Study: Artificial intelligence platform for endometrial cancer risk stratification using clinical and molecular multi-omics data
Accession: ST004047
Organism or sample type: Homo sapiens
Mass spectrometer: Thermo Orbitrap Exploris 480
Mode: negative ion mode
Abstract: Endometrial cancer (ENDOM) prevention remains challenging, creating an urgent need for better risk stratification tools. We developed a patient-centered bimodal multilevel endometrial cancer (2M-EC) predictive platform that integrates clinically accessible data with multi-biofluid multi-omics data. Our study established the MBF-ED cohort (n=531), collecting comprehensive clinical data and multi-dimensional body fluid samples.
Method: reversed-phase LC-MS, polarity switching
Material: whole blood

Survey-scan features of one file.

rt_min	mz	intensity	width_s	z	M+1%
1.03	716.989	9.8e5	16	-	-
1.03	230.047	9.6e5	14	-	-
1.04	521.035	5.8e6	17	-	-
1.04	433.013	4.0e6	11	-	-
1.04	354.021	1.3e6	10	-	-
1.04	243.104	1.2e6	19	-	-
1.04	282.948	1.2e6	14	-	-
1.04	406.107	1.0e6	17	-	-
1.04	783.018	1.0e6	13	-	-
1.04	634.985	9.6e5	23	-	-
1.05	537.009	4.3e6	15	1	19
1.05	603.038	2.6e6	16	-	-
1.05	365.016	1.4e6	11	-	-
1.05	552.983	1.3e6	15	-	-
1.05	530.991	9.3e5	12	-	-
1.06	581.042	1.3e6	11	-	-
1.06	835.024	7.6e5	14	-	-
1.06	694.996	6.4e5	9	-	-
1.07	101.048	2.9e6	13	-	-
1.07	701.015	1.9e6	13	1	27
1.07	624.964	6.5e5	22	-	-
1.07	457.006	6.0e5	14	-	-
1.08	619.012	2.2e6	16	-	-
1.08	460.958	9.2e5	25	-	-
1.09	594.967	1.1e6	19	-	-
1.09	470.032	1.0e6	18	-	-
1.09	378.955	1.0e6	28	-	-
1.09	488.110	9.9e5	13	-	-
1.09	282.975	6.8e5	27	-	-
1.09	612.993	6.4e5	19	-	-
1.09	767.043	6.2e5	19	-	-
1.11	362.981	2.6e6	27	-	-
1.11	243.097	6.6e5	24	-	-
1.12	72.772	8.3e5	7	-	-
1.12	351.997	7.3e5	28	-	-
1.12	865.023	6.4e5	11	-	-
1.13	592.108	7.9e5	12	-	-
1.13	679.021	7.7e5	12	-	-
1.13	542.961	7.5e5	8	-	-
1.13	291.117	7.0e5	14	-	-
1.13	526.987	6.2e5	22	-	-
1.14	627.138	2.4e6	14	-	-
1.14	650.122	6.8e5	15	-	-
1.14	622.105	6.1e5	11	-	-
1.15	87.009	2.2e6	7	-	-
1.15	690.083	7.1e5	16	-	-
1.16	194.989	3.1e6	11	-	-
1.16	434.055	7.2e5	14	-	-
1.16	608.083	6.7e5	14	-	-
1.17	294.093	2.8e6	14	1	10
1.17	510.106	1.4e6	15	-	-
1.17	228.064	8.9e5	14	-	-
1.17	440.998	8.9e5	7	-	-
1.18	188.046	5.8e6	19	1	8
1.18	283.164	3.1e6	11	1	15
1.18	458.099	3.0e6	16	1	19
1.18	474.073	1.1e6	13	-	-
1.18	248.960	1.1e6	11	-	-
1.18	628.140	6.7e5	13	-	-
1.19	347.040	2.7e6	8	-	-
1.19	168.018	2.5e6	9	-	-
1.19	279.034	1.5e6	10	-	-
1.19	540.102	1.4e6	15	-	-
1.19	266.062	1.4e6	10	-	-
1.19	167.011	1.2e6	5	-	-
1.19	605.156	9.9e5	23	-	-
1.19	189.003	9.6e5	9	-	-
1.19	526.080	8.8e5	16	-	-
1.19	392.070	6.3e5	12	-	-
1.20	376.096	3.1e6	16	1	16
1.20	224.980	1.3e6	9	-	-
1.20	525.057	1.0e6	7	-	-
1.22	124.015	3.4e6	11	-	-
1.22	246.961	1.9e6	9	-	-
1.22	249.024	1.9e6	9	-	-
1.22	288.077	7.2e5	10	-	-
1.23	271.006	4.9e6	9	1	12
1.23	183.016	1.5e6	13	-	-
1.23	481.094	1.1e6	7	-	-
1.23	503.076	1.0e6	9	-	-
1.23	366.055	8.6e5	7	-	-
1.23	320.097	7.4e5	8	-	-
1.23	400.995	6.3e5	7	-	-
1.24	262.070	3.1e6	10	1	16
1.24	166.013	1.3e6	10	-	-
1.24	272.099	1.1e6	13	-	-
1.24	368.983	8.8e5	9	-	-
1.25	353.009	3.0e6	11	1	12
1.25	485.002	2.1e6	23	-	-
1.25	284.052	1.7e6	9	-	-
1.25	238.025	1.4e6	10	-	-
1.25	226.976	9.0e5	9	-	-
1.25	448.057	8.8e5	5	-	-
1.25	328.965	8.4e5	10	-	-
1.25	556.076	7.2e5	11	-	-
1.25	300.025	6.1e5	8	-	-
1.26	223.020	6.2e6	24	-	-
1.26	469.028	5.2e6	22	-	-
1.26	96.970	5.0e6	6	-	-
1.26	202.048	2.8e6	9	1	11
1.26	633.034	1.4e6	20	-	-
1.28	117.019	3.1e6	4	-	-
1.28	403.000	3.0e6	24	1	19
1.28	320.997	1.8e6	22	-	-
1.28	582.980	7.9e5	9	-	-
1.29	78.959	2.9e6	5	-	-
1.29	551.031	2.6e6	20	-	-
1.29	649.008	1.2e6	22	-	-
1.29	217.034	9.5e5	7	-	-
1.29	136.035	8.2e5	9	-	-
1.30	567.005	1.6e6	19	1	22
1.30	465.990	9.0e5	34	-	-
1.30	418.974	7.5e5	17	-	-
1.30	296.974	6.1e5	8	-	-
1.31	156.991	2.4e6	28	-	-
1.31	321.019	1.4e6	9	-	-
1.31	213.086	9.6e5	19	-	-
1.33	239.016	7.4e5	11	-	-
1.34	117.019	3.5e6	6	-	-
1.34	447.034	2.5e6	19	-	-
1.34	381.009	1.3e6	27	-	-
1.34	366.033	7.1e5	18	-	-
1.34	192.990	7.0e5	8	-	-
1.34	529.036	6.8e5	5	-	-
1.35	545.013	6.4e5	20	-	-
1.36	227.101	2.0e6	24	-	-
1.36	463.010	1.6e6	18	-	-
1.36	131.083	1.5e6	39	-	-
1.36	349.049	8.0e5	9	-	-
1.37	410.081	8.7e5	11	-	-
1.37	448.037	7.2e5	19	-	-
1.37	260.023	6.5e5	15	-	-
1.38	176.044	8.1e5	25	-	-
1.40	162.996	7.1e5	7	-	-
1.41	215.054	5.6e6	8	1	11
1.41	290.101	2.2e6	7	-	-
1.41	160.999	1.5e6	9	-	-
1.41	431.053	8.2e5	7	-	-
1.41	280.092	8.0e5	6	-	-
1.42	229.069	3.1e6	7	1	10
1.42	267.046	6.6e5	8	-	-
1.44	236.065	1.2e6	25	-	-
1.44	185.031	1.1e6	9	-	-
1.44	257.112	1.1e6	17	-	-
1.44	349.036	8.7e5	7	-	-
1.44	327.055	7.8e5	7	-	-
1.44	261.029	7.3e5	8	-	-
1.45	78.959	3.3e6	13	-	-
1.45	365.031	3.0e6	21	-	-
1.46	151.026	3.7e6	8	-	-
1.46	153.067	8.9e5	7	-	-
1.47	283.028	5.4e6	26	-	-
1.48	235.070	1.5e6	7	1	13
1.48	335.021	9.5e5	19	1	24
1.48	265.080	8.3e5	7	-	-
1.48	395.042	6.2e5	11	1	26
1.49	351.132	6.3e5	10	-	-
1.50	112.052	2.9e6	7	-	-
1.50	247.013	1.2e6	26	-	-
1.51	325.065	8.9e5	3	-	-
1.52	96.970	5.4e6	4	-	-
1.52	279.039	3.1e6	5	-	-
1.52	145.098	2.0e6	38	-	-
1.52	313.040	1.4e6	14	-	-
1.52	281.036	1.0e6	5	-	-
1.52	333.094	6.4e5	5	-	-
1.52	203.057	6.1e5	25	-	-
1.54	115.040	1.4e6	22	-	-
1.54	231.036	7.4e5	12	-	-
1.55	285.026	8.9e5	17	-	-
1.55	287.110	6.5e5	19	-	-
1.55	422.990	6.3e5	5	-	-
1.55	258.984	6.0e5	24	-	-
1.56	112.052	3.1e6	8	-	-
1.56	90.028	1.3e6	24	-	-
1.56	236.053	1.1e6	11	-	-
1.57	176.981	2.5e6	21	-	-
1.57	171.015	2.1e6	21	-	-
1.57	73.029	9.7e5	5	-	-
1.58	348.998	6.4e5	40	-	-
1.59	91.030	4.9e6	4	1	8
1.59	121.041	6.7e5	3	-	-
1.60	187.109	1.3e6	3	-	-
1.60	362.051	1.3e6	3	-	-
1.60	290.101	1.2e6	3	-	-
1.60	232.028	1.2e6	2	-	-
1.60	263.023	1.1e6	3	-	-
1.60	173.009	1.1e6	4	-	-
1.60	129.019	1.1e6	5	-	-
1.60	160.999	1.1e6	3	-	-
1.60	104.025	1.0e6	3	-	-
1.60	177.023	1.0e6	2	-	-
1.60	229.069	1.0e6	3	-	-
1.60	151.051	9.6e5	3	-	-
1.60	128.072	9.4e5	3	-	-
1.60	219.077	8.7e5	2	-	-
1.60	85.029	6.8e5	5	-	-
1.60	237.085	6.7e5	3	-	-
1.61	242.024	1.2e6	3	-	-
1.61	92.025	1.1e6	3	-	-
1.61	241.069	6.2e5	3	-	-
1.63	292.140	2.1e6	5	-	-
1.63	92.928	1.4e6	21	-	-
1.63	302.101	1.4e6	3	-	-
1.63	200.013	1.4e6	3	-	-
1.63	172.999	1.1e6	3	-	-
1.63	172.098	1.0e6	5	-	-
1.63	253.069	7.8e5	3	-	-
1.63	87.045	6.3e5	5	-	-
1.64	96.970	5.5e6	8	-	-
1.64	78.959	3.2e6	6	-	-
1.64	227.054	2.5e6	3	-	-
1.64	197.043	1.8e6	3	-	-
1.64	365.135	1.1e6	5	-	-
1.64	337.032	7.6e5	15	-	-
1.67	315.041	5.1e6	78	-	-
1.67	190.051	1.8e6	6	1	13
1.67	146.061	9.2e5	5	-	-
1.67	336.037	8.7e5	38	-	-
1.67	144.046	7.5e5	5	-	-
1.67	289.080	6.4e5	3	-	-
1.67	658.067	6.4e5	34	-	-
1.68	78.959	3.2e6	11	-	-
1.68	207.077	8.9e5	5	-	-
1.68	277.041	7.0e5	74	-	-
1.69	313.053	5.5e6	40	1	20
1.69	215.067	4.3e6	94	1	10
1.69	198.041	8.2e5	3	-	-
1.70	115.040	7.0e6	10	-	-
1.70	341.999	6.4e6	152	1	14
1.70	329.030	3.5e6	40	1	12
1.70	388.086	2.5e6	11	-	-
1.70	212.020	7.6e5	30	-	-
1.71	93.009	4.8e6	3	-	-
1.71	522.095	1.2e6	7	1	31
1.71	531.056	7.2e5	7	1	33
1.71	409.091	6.8e5	5	-	-
1.71	131.035	6.4e5	7	-	-
1.72	322.061	6.2e6	7	1	15
1.72	411.141	5.1e6	5	1	28
1.72	300.005	4.3e6	78	-	-
1.72	427.118	2.5e6	5	1	25
1.72	341.123	2.3e6	5	1	14
1.72	148.953	2.1e6	4	-	-
1.72	516.199	2.1e6	4	1	46
1.72	347.003	1.8e6	60	-	-
1.72	72.009	1.7e6	4	-	-
1.72	282.039	1.6e6	9	1	24
1.72	367.106	1.6e6	4	1	17
1.72	493.144	1.4e6	5	1	39
1.72	433.135	1.4e6	4	-	-
1.72	387.097	1.4e6	5	1	22
1.72	404.064	1.3e6	9	1	29
1.72	262.049	1.2e6	6	-	-
1.72	328.078	1.1e6	8	-	-
1.72	538.072	1.1e6	5	1	22
1.72	284.030	1.1e6	48	-	-
1.72	538.193	1.0e6	3	1	43
1.72	257.078	1.0e6	5	-	-
1.72	332.159	9.1e5	6	-	-
1.72	298.017	9.0e5	7	-	-
1.72	532.176	9.0e5	4	-	-
1.72	509.121	8.5e5	5	-	-
1.72	256.015	7.8e5	78	-	-
1.72	598.202	7.5e5	3	1	60
1.72	165.069	7.5e5	5	-	-
1.72	354.082	7.0e5	5	-	-
1.72	182.046	7.0e5	4	-	-
1.74	173.104	1.6e6	64	-	-
1.74	255.060	1.0e6	60	-	-
1.74	464.072	7.7e5	7	1	37
1.74	336.094	7.1e5	7	1	36
1.74	352.071	6.1e5	6	-	-
1.75	470.089	6.1e5	14	-	-
1.76	366.984	1.4e6	72	-	-
1.76	91.030	1.4e6	4	-	-
1.77	96.970	5.4e6	12	-	-
1.80	112.052	2.8e6	11	-	-
1.80	233.078	2.0e6	67	-	-
1.80	116.929	1.2e6	34	-	-
1.81	130.087	1.6e6	12	-	-
1.82	117.056	2.1e6	13	-	-
1.82	116.072	1.6e6	7	-	-
1.82	236.053	1.0e6	22	-	-
1.85	115.040	3.6e6	7	-	-
1.85	116.972	1.3e6	5	-	-
1.88	78.959	2.8e6	5	-	-
1.88	301.026	1.7e6	40	1	29
1.89	203.023	4.0e6	98	1	8
1.89	343.037	1.8e6	36	-	-
1.89	116.072	1.3e6	12	-	-
1.90	178.978	1.1e6	47	1	11
1.93	202.026	3.6e6	66	-	-
1.94	344.038	6.4e5	44	-	-
1.97	78.959	2.7e6	11	-	-
1.97	112.052	2.3e6	5	-	-
1.98	313.027	6.2e5	19	-	-
1.99	203.029	6.4e5	51	-	-
2.00	94.005	1.1e6	5	-	-
2.02	181.010	8.0e5	123	-	-
2.04	96.960	5.6e6	5	-	-
2.08	112.052	1.9e6	5	-	-
2.08	116.072	1.4e6	9	-	-
2.08	130.087	1.3e6	16	-	-
2.08	194.956	7.4e5	94	-	-
2.09	116.043	6.9e5	7	-	-
2.09	318.995	6.5e5	88	1	26
2.11	78.959	2.5e6	7	-	-
2.12	192.958	2.2e6	95	-	-
2.13	96.970	4.2e6	15	-	-
2.13	441.018	6.4e5	72	-	-
2.14	96.960	5.6e6	7	-	-
2.17	359.015	2.6e6	76	1	26
2.17	112.052	1.6e6	7	-	-
2.17	161.987	7.5e5	6	-	-
2.19	176.039	1.1e6	16	-	-
2.21	117.056	5.1e6	7	1	5
2.21	115.040	4.4e6	15	-	-
2.21	103.040	1.1e6	7	-	-
2.21	165.042	8.5e5	9	-	-
2.23	78.959	2.3e6	47	-	-
2.23	219.077	8.3e5	10	1	17
2.27	112.052	1.6e6	5	-	-
2.27	130.087	1.1e6	18	-	-
2.28	116.928	1.3e6	6	-	-
2.32	144.067	1.7e6	24	1	10
2.33	112.052	1.4e6	5	-	-
2.33	116.972	1.0e6	8	-	-
2.35	236.992	3.0e6	91	-	-
2.35	255.044	1.8e6	8	1	15
2.35	116.928	1.3e6	4	-	-
2.36	96.960	4.3e6	9	-	-
2.38	103.040	1.2e6	12	-	-
2.40	96.970	3.9e6	7	-	-
2.41	116.072	1.1e6	13	-	-
2.46	220.996	7.0e5	94	-	-
2.47	116.072	1.2e6	13	-	-
2.51	103.040	1.2e6	7	-	-
2.51	116.972	1.0e6	9	-	-
2.52	96.960	3.7e6	13	-	-
2.55	199.059	9.2e5	13	-	-
2.57	92.928	7.9e5	14	-	-
2.61	218.006	2.1e6	101	-	-
2.61	116.928	1.5e6	4	-	-
2.61	103.040	1.2e6	5	-	-
2.63	116.972	9.2e5	7	-	-
2.66	179.014	8.3e5	117	-	-
2.67	374.992	1.7e6	86	1	13
2.68	103.040	1.2e6	5	-	-
2.72	96.960	3.3e6	9	-	-
2.74	116.972	9.1e5	13	-	-
2.77	92.928	6.4e5	38	-	-
2.82	103.040	1.2e6	15	-	-
2.82	116.072	9.9e5	5	-	-
2.84	96.970	3.1e6	9	-	-
2.85	879.894	9.0e5	16	1	26
2.86	96.960	3.0e6	3	-	-
2.87	855.849	8.5e5	19	-	-
2.90	174.992	9.1e5	94	-	-
2.91	96.960	2.9e6	8	-	-
2.92	299.006	2.7e6	93	-	-
2.98	96.970	2.9e6	15	-	-
2.98	91.030	1.2e6	5	-	-
3.03	116.972	8.6e5	9	-	-
3.05	96.960	2.5e6	17	-	-
3.09	103.040	1.1e6	7	-	-
3.11	90.010	1.1e6	6	-	-
3.13	204.981	5.6e6	6	1	6
3.13	463.012	6.4e5	90	-	-
3.14	381.009	1.2e6	93	-	-
3.15	461.965	1.5e6	80	-	-
3.16	116.972	8.8e5	10	-	-
3.17	106.041	7.3e5	4	-	-
3.27	369.047	6.3e5	7	-	-
3.29	158.939	6.1e5	51	-	-
3.32	129.058	7.6e5	10	-	-
3.34	103.040	1.4e6	17	-	-
3.35	284.089	7.7e5	5	-	-
3.37	362.075	7.7e5	14	-	-
3.37	427.097	7.3e5	9	-	-
3.39	307.067	2.3e6	15	-	-
3.43	443.075	1.3e6	15	1	22
3.43	367.088	9.3e5	17	-	-
3.44	361.072	4.6e6	15	-	-
3.44	345.094	3.4e6	14	1	28
3.44	301.050	2.9e6	15	1	23
3.44	103.040	1.5e6	15	-	-
3.44	315.096	1.4e6	11	1	15
3.45	323.041	1.3e6	12	-	-
3.45	241.038	9.2e5	13	-	-
3.45	587.143	8.6e5	11	1	36
3.45	571.166	6.8e5	5	1	40
3.46	96.960	2.0e6	9	-	-
3.46	288.060	1.8e6	5	-	-
3.46	78.959	1.8e6	13	-	-
3.46	186.056	1.6e6	5	-	-
3.46	511.158	1.5e6	7	1	39
3.46	190.055	1.3e6	10	-	-
3.46	570.066	1.2e6	13	1	25
3.46	665.181	1.1e6	3	-	-
